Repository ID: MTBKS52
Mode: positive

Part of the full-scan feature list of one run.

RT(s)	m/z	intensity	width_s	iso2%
848	746.578	1.2e1	9	-
849	141.987	4.8e1	7	-
849	182.967	3.5e1	20	-
849	245.887	2.3e1	17	-
849	353.324	1.0e1	3	-
849	243.888	4.6e1	12	-
849	186.982	3.6e1	16	-
849	658.516	1.3e1	3	-
850	113.018	3.2e1	8	-
850	399.316	1.0e1	6	-
850	244.896	1.3e1	4	-
850	336.159	1.3e1	4	-
851	125.968	9.1e0	4	-
851	433.247	1.0e1	2	-
852	385.699	2.0e1	3	-
852	165.994	1.9e1	6	-
852	453.781	1.1e1	3	-
852	269.077	9.4e0	4	-
853	614.482	1.7e1	5	-
853	452.411	1.3e1	4	-
853	417.252	1.1e1	2	-
853	513.404	9.2e0	4	-
853	487.354	1.9e1	4	-
854	271.090	3.5e1	4	-
854	756.546	1.4e1	3	-
854	813.398	3.7e1	7	-
854	693.467	2.9e1	9	-
854	241.893	1.6e1	3	-
854	144.983	1.4e1	4	-
854	254.093	1.2e1	3	-
854	492.449	1.0e1	6	-
855	385.196	5.0e1	10	-
855	433.250	3.5e1	6	-
855	498.323	3.3e1	5	-
855	337.274	2.1e1	3	-
855	764.385	1.9e1	6	-
855	806.400	1.9e1	2	-
855	765.392	1.8e1	5	-
855	869.311	1.2e1	4	-
855	335.264	4.5e1	10	-
855	739.423	4.2e1	4	-
855	693.458	3.3e1	4	-
855	740.433	3.0e1	3	-
855	767.406	2.8e1	3	-
855	165.991	1.6e1	4	-
855	313.913	1.5e1	9	-
855	667.415	1.3e1	6	-
855	832.329	1.2e1	3	-
856	141.986	3.5e1	7	-
856	101.072	2.8e1	22	-
856	271.192	2.7e1	4	-
856	632.395	1.4e1	5	-
856	315.202	1.3e1	6	-
856	583.413	1.0e1	4	-
856	395.261	1.0e1	4	-
856	480.457	1.0e1	5	-
857	815.393	1.9e1	7	-
857	631.414	1.9e1	3	-
857	618.429	4.6e1	7	-
857	142.994	2.4e1	6	-
857	381.247	1.6e1	5	-
857	144.987	1.3e1	5	-
857	101.008	1.2e1	5	-
858	317.221	2.3e1	5	-
858	713.479	2.0e1	4	-
858	597.391	1.8e1	5	-
859	573.401	3.9e1	4	-
859	672.427	3.7e1	6	-
859	581.407	2.7e1	5	-
859	241.893	1.6e1	4	-
859	299.208	1.1e1	3	-
859	284.918	1.9e1	5	-
860	186.988	2.8e1	6	-
860	145.958	2.7e1	41	-
860	391.296	1.0e1	3	-
861	223.989	2.0e1	4	-
861	487.348	1.1e1	6	-
861	622.637	1.0e1	3	-
861	113.966	1.8e1	12	-
861	702.541	1.2e1	4	-
862	186.982	3.2e1	9	-
862	101.507	1.5e1	18	-
862	568.571	1.0e1	4	-
863	165.995	1.9e1	10	-
863	466.280	1.4e1	5	-
863	380.342	1.2e1	4	-
863	241.889	2.2e1	12	-
863	158.967	1.7e1	6	-
863	101.511	1.4e1	4	-
863	566.569	1.4e1	3	-
863	102.129	1.2e1	5	-
864	539.197	3.1e1	14	-
864	110.020	2.0e1	12	-
864	142.998	1.9e1	9	-
864	443.327	1.3e1	9	-
864	538.532	1.0e1	4	-
865	311.266	3.1e1	6	-
865	291.894	1.0e1	5	-
865	100.013	2.2e1	51	-
866	505.251	1.9e1	6	-
866	101.011	1.2e1	11	-
866	100.966	1.2e1	3	-
866	622.622	9.4e0	4	-
866	313.913	1.3e1	2	-
867	101.073	2.8e1	3	-
867	137.967	1.2e1	3	-
867	592.582	1.2e1	7	-
868	608.628	1.2e1	5	-
868	506.462	1.1e1	3	-
868	618.599	1.0e1	5	-
869	186.984	3.4e1	5	-
870	646.639	1.2e1	5	-
870	621.641	1.1e1	4	-
870	466.274	2.1e1	9	-
870	125.968	1.3e1	4	-
871	284.914	2.3e1	12	-
871	482.466	1.2e1	3	-
871	592.600	1.2e1	3	-
872	622.636	1.4e1	4	-
872	624.637	1.2e1	4	-
872	101.071	2.4e1	7	-
872	144.987	1.5e1	3	-
872	483.284	1.2e1	5	-
872	114.017	1.1e1	11	-
873	101.075	2.5e1	6	-
873	492.457	1.4e1	8	-
873	532.494	1.1e1	6	-
873	115.969	2.6e1	9	-
873	142.998	2.0e1	4	-
873	574.521	1.0e1	4	-
874	182.966	3.3e1	7	-
874	632.615	1.5e1	6	-
874	313.270	2.1e1	3	-
874	158.964	1.5e1	5	-
874	138.980	1.4e1	5	-
874	636.641	1.4e1	6	-
875	186.983	3.6e1	4	-
875	270.099	2.1e1	3	-
875	578.572	1.2e1	10	-
875	338.343	1.0e1	4	-
875	102.130	1.1e1	4	-
875	534.500	9.1e0	4	-
876	284.917	2.0e1	6	-
876	494.473	1.6e1	6	-
876	539.189	3.0e1	3	-
876	313.282	2.5e1	4	-
876	566.580	1.9e1	3	-
876	548.524	1.5e1	4	-
876	149.023	9.8e0	4	-
877	156.993	1.3e1	7	-
877	256.269	3.7e1	4	-
877	271.100	1.1e1	3	-
877	443.343	9.1e0	4	-
878	158.968	1.5e1	4	-
879	142.997	2.0e1	3	-
879	505.261	3.1e1	15	-
879	592.581	1.4e1	4	-
879	534.512	1.3e1	5	-
879	478.443	1.2e1	6	-
879	608.622	1.2e1	4	-
880	256.265	4.4e1	6	-
880	578.570	2.1e1	3	-
880	664.655	1.1e1	4	-
880	284.920	2.5e1	5	-
880	618.428	2.0e1	3	-
880	241.893	1.7e1	6	-
880	639.314	1.6e1	3	-
880	520.486	1.5e1	4	-
880	548.505	1.3e1	4	-
880	388.136	1.0e1	4	-
881	140.997	4.0e1	7	-
881	529.390	2.6e1	6	-
881	726.480	2.3e1	6	-
881	574.524	1.1e1	4	-
881	529.399	2.7e1	7	-
881	506.472	1.9e1	2	-
882	142.993	2.4e1	6	-
882	114.017	1.3e1	7	-
882	715.182	1.0e1	5	-
882	505.255	3.2e1	4	-
882	731.431	2.1e1	4	-
882	617.416	2.0e1	5	-
882	600.423	1.5e1	5	-
882	632.599	1.0e1	3	-
883	223.991	2.3e1	7	-
883	314.284	1.5e1	2	-
883	536.522	1.4e1	6	-
883	607.594	1.0e1	3	-
883	182.194	1.5e1	6	-
883	624.642	1.4e1	8	-
884	602.563	1.1e1	8	-
884	726.489	1.9e1	5	-
884	158.968	1.6e1	4	-
884	534.508	1.5e1	3	-
884	634.609	1.2e1	5	-
884	579.576	1.1e1	5	-
884	137.969	1.1e1	5	-
885	539.204	3.3e1	10	-
885	467.278	2.6e1	4	-
885	648.631	1.3e1	8	-
885	581.591	1.1e1	5	-
885	285.918	1.0e1	5	-
885	186.981	3.9e1	7	-
885	620.620	1.8e1	11	-
885	538.541	1.6e1	6	-
885	518.472	1.1e1	5	-
885	573.530	1.1e1	7	-
885	535.526	1.0e1	3	-
886	520.494	1.5e1	5	-
886	540.558	1.9e1	4	-
886	102.132	1.0e1	8	-
887	311.261	3.0e1	11	-
887	673.445	1.1e1	4	-
887	538.526	1.9e1	4	-
887	604.588	1.4e1	6	-
887	1098.566	1.2e1	3	-
887	1082.897	1.2e1	4	-
888	144.984	1.7e1	6	-
888	648.656	1.6e1	4	-
888	636.641	1.5e1	4	-
888	676.665	1.4e1	7	-
888	630.603	1.2e1	5	-
888	605.582	1.1e1	3	-
888	482.472	2.1e1	3	-
888	596.613	1.8e1	5	-
888	560.526	1.6e1	5	-
888	101.507	1.5e1	4	-
888	512.514	1.3e1	5	-
888	616.577	1.2e1	8	-
888	638.661	1.1e1	2	-
889	223.989	1.8e1	4	-
889	101.511	1.5e1	8	-
889	492.462	1.4e1	4	-
889	483.277	1.2e1	9	-
889	637.657	1.0e1	4	-
889	509.433	1.1e1	5	-
890	113.518	1.0e1	4	-
890	536.517	2.6e1	8	-
890	138.986	1.4e1	4	-
891	466.266	2.1e1	6	-
891	314.280	2.0e1	5	-
891	562.540	1.8e1	7	-
891	588.560	1.5e1	9	-
891	544.490	1.5e1	6	-
891	530.490	1.3e1	11	-
891	495.479	1.3e1	7	-
891	525.528	1.1e1	6	-
891	617.445	9.7e0	4	-
891	282.285	4.4e1	4	-
891	284.912	3.5e1	9	-
891	522.507	2.1e1	5	-
891	606.590	2.0e1	6	-
891	599.406	1.6e1	3	-
891	485.307	1.6e1	5	-
891	453.784	1.5e1	4	-
891	338.350	1.0e1	9	-
891	357.287	9.1e0	5	-
892	142.991	2.9e1	6	-
892	646.624	1.7e1	5	-
892	570.507	1.2e1	6	-
892	524.516	2.0e1	3	-
892	582.593	1.7e1	4	-
892	574.535	1.6e1	3	-
892	456.465	1.1e1	7	-
893	550.537	2.5e1	4	-
893	494.479	1.8e1	6	-
893	567.570	1.1e1	4	-
893	586.522	1.0e1	4	-
894	338.340	1.7e1	5	-
894	644.605	1.2e1	7	-
894	566.574	2.1e1	4	-
894	620.605	1.7e1	6	-
894	590.571	1.6e1	8	-
894	125.977	1.0e1	7	-
895	507.264	3.7e1	9	-
895	466.440	1.6e1	7	-
895	617.577	1.3e1	5	-
895	596.624	2.0e1	4	-
895	100.962	1.6e1	5	-
895	138.979	1.6e1	5	-
895	101.012	1.5e1	8	-
895	632.627	1.4e1	6	-
895	558.499	1.3e1	6	-
895	575.531	1.2e1	6	-
895	600.409	1.2e1	10	-
895	553.559	1.1e1	8	-
896	541.207	3.3e1	4	-
896	638.649	1.6e1	7	-
896	504.460	1.2e1	6	-
896	102.130	1.2e1	5	-
896	101.508	2.6e1	6	-
896	564.546	2.0e1	5	-
896	628.589	1.3e1	3	-
897	186.985	4.8e1	4	-
897	505.258	4.1e1	13	-
897	592.582	2.6e1	8	-
897	578.565	2.4e1	10	-
897	588.549	2.2e1	4	-
897	241.891	2.2e1	4	-
897	576.555	2.1e1	7	-
897	156.997	1.8e1	5	-
897	518.469	1.6e1	7	-
897	533.494	1.0e1	6	-
897	538.543	3.4e1	8	-
897	286.908	2.0e1	8	-
897	146.991	1.2e1	3	-
897	484.493	1.1e1	3	-
898	144.987	3.0e1	7	-
898	590.561	2.3e1	3	-
898	580.593	2.0e1	6	-
898	604.581	1.6e1	3	-
898	521.497	1.0e1	7	-
898	625.647	1.0e1	4	-
898	270.099	2.2e1	6	-
898	483.274	1.4e1	3	-
898	569.587	1.2e1	5	-
898	715.196	1.2e1	4	-
898	110.975	1.0e1	6	-
898	637.644	1.0e1	7	-
898	385.295	1.0e1	3	-
898	829.523	9.1e0	3	-
899	539.196	3.5e1	8	-
899	562.542	2.6e1	5	-
899	616.579	1.9e1	5	-
899	676.675	1.4e1	3	-
899	101.969	1.1e1	6	-
899	271.097	9.1e0	9	-
899	554.563	2.4e1	7	-
899	526.527	2.3e1	4	-
899	608.627	2.2e1	5	-
900	548.520	2.5e1	5	-
900	538.527	2.4e1	4	-
900	482.479	1.9e1	6	-
900	110.020	2.8e1	12	-
900	594.602	2.3e1	15	-
900	506.469	1.8e1	5	-
900	146.983	1.3e1	4	-
900	698.648	1.1e1	3	-
901	144.984	3.8e1	4	-
901	337.168	3.7e1	5	-
901	523.500	1.6e1	6	-
901	399.306	1.1e1	10	-
901	165.996	3.3e1	9	-
901	286.913	2.1e1	7	-
901	241.887	2.1e1	3	-
901	482.472	1.9e1	4	-
902	639.129	1.8e1	6	-
902	702.692	1.4e1	4	-
902	495.471	1.1e1	4	-
902	284.916	4.5e1	16	-
902	568.585	2.3e1	5	-
902	467.275	2.0e1	8	-
902	336.325	1.8e1	4	-
902	521.489	1.4e1	5	-
902	125.978	1.3e1	3	-
903	244.894	2.0e1	7	-
903	634.621	1.9e1	3	-
903	313.910	1.9e1	19	-
903	565.547	1.8e1	5	-
903	338.348	1.7e1	3	-
903	102.507	1.2e1	7	-
903	100.960	2.0e1	7	-
903	302.980	1.9e1	7	-
903	494.818	1.8e1	5	-
903	509.490	1.8e1	7	-
903	690.692	1.6e1	5	-
903	167.991	1.6e1	6	-
903	574.544	1.6e1	2	-
903	523.513	1.5e1	7	-
903	282.282	1.5e1	6	-
904	735.476	3.3e1	8	-
904	494.475	2.5e1	8	-
904	736.469	2.4e1	5	-
904	467.292	2.1e1	3	-
904	596.611	2.0e1	3	-
904	650.660	1.9e1	5	-
904	595.609	1.7e1	17	-
904	542.556	1.3e1	4	-
904	145.959	3.9e1	18	-
904	564.563	3.2e1	7	-
904	550.535	3.2e1	14	-
904	314.280	1.9e1	5	-
904	630.605	1.8e1	6	-
904	182.195	1.5e1	15	-
904	449.265	1.3e1	14	-
904	575.533	1.1e1	3	-
905	245.882	4.7e1	5	-
905	541.210	3.8e1	12	-
905	562.543	2.6e1	3	-
905	512.524	2.3e1	3	-
905	484.491	2.1e1	8	-
905	113.966	1.9e1	22	-
905	142.994	4.2e1	47	-
905	582.591	2.5e1	3	-
905	600.558	1.8e1	4	-
905	927.250	1.3e1	6	-
905	633.623	1.1e1	4	-
906	520.491	2.7e1	5	-
906	505.261	2.3e1	7	-
906	713.483	2.1e1	6	-
